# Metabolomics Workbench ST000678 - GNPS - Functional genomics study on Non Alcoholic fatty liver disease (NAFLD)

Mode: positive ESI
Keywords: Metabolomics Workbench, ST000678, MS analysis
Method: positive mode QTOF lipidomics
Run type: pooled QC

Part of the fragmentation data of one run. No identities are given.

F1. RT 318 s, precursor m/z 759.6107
{184.0725, 0.191} {701.5602, 1.000} {759.6031, 0.229}

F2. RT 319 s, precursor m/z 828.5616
{184.0723, 0.139} {810.6003, 0.373} {828.5593, 1.000}

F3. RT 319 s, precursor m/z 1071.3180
{184.0747, 0.019} {582.2277, 0.049} {720.5160, 0.048} {721.0370, 0.029} {723.5197, 0.039} {723.5605, 0.103} {905.4818, 0.022} {1011.6129, 0.114} {1040.5576, 0.023} {1071.3114, 1.000}

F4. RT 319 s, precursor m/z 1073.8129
{540.4947, 0.162} {583.2572, 0.040} {664.4839, 0.352} {664.4934, 0.072} {723.5112, 0.187} {723.5475, 1.000} {724.5792, 0.180} {777.5165, 0.093} {1073.8055, 0.903}

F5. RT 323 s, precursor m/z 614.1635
{207.0303, 0.047} {209.0308, 0.019} {223.0605, 0.080} {224.0630, 0.037} {225.0612, 0.042} {267.0015, 0.035} {268.9997, 0.034} {281.0504, 0.212} {282.0532, 0.075} {283.0483, 0.212} {297.0853, 0.116} {298.0855, 0.054} {299.0793, 0.174} {301.0643, 0.025} {355.0696, 0.178} {356.0713, 0.077} {357.0678, 0.321} {371.0973, 0.016} {373.0977, 0.039} {375.0795, 0.017} {429.0859, 0.021} {597.1317, 0.079} {597.1606, 0.019} {614.1639, 1.000}

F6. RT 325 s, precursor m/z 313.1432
{59.0662, 0.065} {91.0559, 0.715} {149.0231, 1.000} {205.0847, 0.244} {296.2255, 0.046} {313.1445, 0.366}

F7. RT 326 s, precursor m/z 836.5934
{165.0903, 0.070} {184.0735, 0.160} {429.3737, 0.137} {576.5036, 0.105} {778.5387, 1.000} {818.5797, 0.054} {818.6141, 0.092} {836.6048, 0.653}

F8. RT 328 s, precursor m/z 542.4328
{114.0668, 0.239} {165.0840, 0.012} {165.1009, 0.010} {196.9761, 0.011} {225.0103, 0.042} {253.0391, 0.019} {477.3115, 0.013} {489.4632, 0.014} {493.4118, 0.014} {493.4351, 0.050} {507.3400, 0.104} {542.4344, 1.000}

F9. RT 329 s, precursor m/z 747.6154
{184.0743, 0.230} {301.1418, 0.382} {469.3607, 0.264} {689.5579, 1.000}

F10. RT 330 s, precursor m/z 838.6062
{184.0734, 0.113} {780.5530, 1.000} {820.6270, 0.073} {838.6088, 0.469}

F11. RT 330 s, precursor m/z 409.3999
{57.0718, 0.066} {71.0872, 0.090} {114.1354, 0.054} {149.0238, 0.914} {149.1238, 0.107} {150.0263, 0.273} {167.0383, 0.111} {168.0419, 0.049} {279.1642, 0.199} {280.1633, 0.315} {367.3676, 0.072} {377.3354, 0.073} {392.2910, 1.000} {409.4015, 0.628}

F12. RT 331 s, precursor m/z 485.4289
{59.0649, 0.217} {123.1167, 0.011} {173.0674, 0.054} {450.4331, 0.066} {450.4478, 0.164} {467.3580, 0.245} {467.3824, 0.067} {485.4287, 1.000}
